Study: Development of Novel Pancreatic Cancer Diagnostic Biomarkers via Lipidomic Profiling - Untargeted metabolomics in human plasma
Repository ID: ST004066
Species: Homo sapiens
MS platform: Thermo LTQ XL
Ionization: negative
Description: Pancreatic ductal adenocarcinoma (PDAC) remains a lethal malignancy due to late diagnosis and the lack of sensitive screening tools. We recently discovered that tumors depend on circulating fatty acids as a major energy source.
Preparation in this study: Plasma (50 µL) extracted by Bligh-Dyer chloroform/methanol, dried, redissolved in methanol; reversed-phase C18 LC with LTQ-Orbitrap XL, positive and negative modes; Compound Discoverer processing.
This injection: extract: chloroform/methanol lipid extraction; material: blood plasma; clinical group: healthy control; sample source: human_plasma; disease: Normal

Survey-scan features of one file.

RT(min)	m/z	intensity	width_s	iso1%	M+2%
0.22	91.0	5.8e5	4	-	-
0.25	89.0	7.9e4	11	-	-
0.34	205.0	5.7e4	6	-	-
0.47	91.0	1.5e6	3	-	-
0.47	89.0	9.6e4	17	-	-
0.53	378.9	6.7e4	6	-	-
0.64	91.0	8.5e5	3	-	-
0.68	157.0	6.0e4	10	-	-
0.73	232.9	6.4e4	30	-	-
0.79	89.0	8.3e4	13	-	-
0.81	173.1	1.0e5	17	-	-
0.88	91.0	1.5e6	3	-	-
0.88	141.0	2.5e5	9	-	-
1.01	160.8	7.2e5	3	-	-
1.01	197.8	5.7e5	2	-	-
1.01	195.8	4.3e5	2	-	-
1.01	199.8	2.7e5	2	-	-
1.02	162.8	7.0e5	4	-	-
1.02	164.9	2.4e5	3	-	-
1.04	150.9	1.2e6	5	-	-
1.04	152.9	1.2e6	5	-	-
1.04	210.8	7.0e5	5	-	-
1.04	154.9	3.7e5	3	-	-
1.04	212.8	3.2e5	3	-	-
1.05	94.9	1.7e6	8	-	-
1.05	92.9	1.5e6	8	-	-
1.05	268.8	8.2e5	6	-	-
1.05	270.8	5.5e5	4	-	-
1.05	208.8	5.2e5	6	-	-
1.05	266.8	5.2e5	4	-	-
1.06	215.0	4.5e6	9	6	-
1.06	217.0	1.4e6	9	-	-
1.08	269.1	5.2e5	13	-	-
1.11	218.9	3.7e5	6	-	-
1.11	220.9	3.2e5	5	-	-
1.11	278.8	2.7e5	4	-	-
1.13	179.1	1.7e6	11	-	-
1.13	225.1	1.6e6	11	-	-
1.13	228.9	4.9e5	7	-	-
1.13	230.9	3.3e5	3	-	-
1.14	113.0	3.5e6	8	-	-
1.14	103.0	2.6e6	7	-	-
1.14	105.0	9.2e5	7	-	-
1.14	238.9	5.7e5	8	-	-
1.14	170.9	5.6e5	9	-	-
1.16	306.9	2.2e5	4	-	-
1.20	181.0	5.3e5	7	-	-
1.20	249.0	4.3e5	6	-	-
1.24	157.0	4.7e5	8	-	-
1.26	89.0	6.3e5	13	-	-
1.26	147.0	5.0e5	5	-	-
1.27	91.0	1.0e6	8	-	-
1.27	94.9	6.8e5	12	-	-
1.31	150.9	3.8e5	16	-	-
1.31	152.9	3.4e5	16	-	-
1.31	210.8	2.1e5	7	-	-
1.31	208.8	1.6e5	3	-	-
1.34	160.8	9.2e5	18	-	-
1.34	162.8	8.4e5	18	-	-
1.34	195.8	5.1e5	18	-	-
1.34	199.8	3.3e5	17	-	-
1.36	197.8	6.9e5	18	-	-
1.36	164.8	2.6e5	18	-	-
1.58	411.2	3.9e5	11	-	-
1.74	420.2	3.2e6	10	22	-
1.74	410.2	2.4e6	16	23	-
1.74	412.2	7.3e5	16	-	-
1.75	205.0	1.9e7	15	-	-
1.75	91.0	1.3e6	3	-	-
1.75	374.2	3.4e5	11	-	-
1.83	199.8	1.6e5	13	-	-
1.84	205.0	2.3e7	5	-	-
1.88	205.0	2.7e7	8	9	-
1.88	161.0	3.1e6	17	7	-
1.88	263.0	7.8e5	19	-	-
1.88	433.0	5.1e5	8	-	-
1.88	265.0	2.4e5	14	-	-
1.88	329.9	1.3e5	7	-	-
1.89	273.0	1.7e5	15	-	-
1.97	150.9	1.2e5	26	-	-
2.02	255.8	1.2e5	11	-	-
2.03	293.2	2.4e5	8	-	-
2.03	191.1	1.9e5	6	-	-
2.03	152.9	1.1e5	28	-	-
2.06	257.8	1.2e5	11	-	-
2.09	219.8	8.4e4	4	-	-
2.09	154.9	7.8e4	15	-	-
2.11	92.9	1.8e5	41	-	-
2.16	162.0	6.1e4	3	-	-
2.26	91.0	1.1e6	4	-	-
2.26	161.0	8.2e5	17	-	-
2.26	105.0	1.9e5	61	-	-
2.26	164.9	1.8e5	62	-	-
2.26	89.0	1.2e5	35	-	-
2.26	329.2	7.1e4	7	-	-
2.36	97.0	7.4e4	5	-	-
2.36	232.9	6.4e4	24	-	-
2.49	91.0	8.6e5	2	-	-
2.49	170.9	1.4e5	53	-	-
2.56	175.0	2.6e5	65	-	-
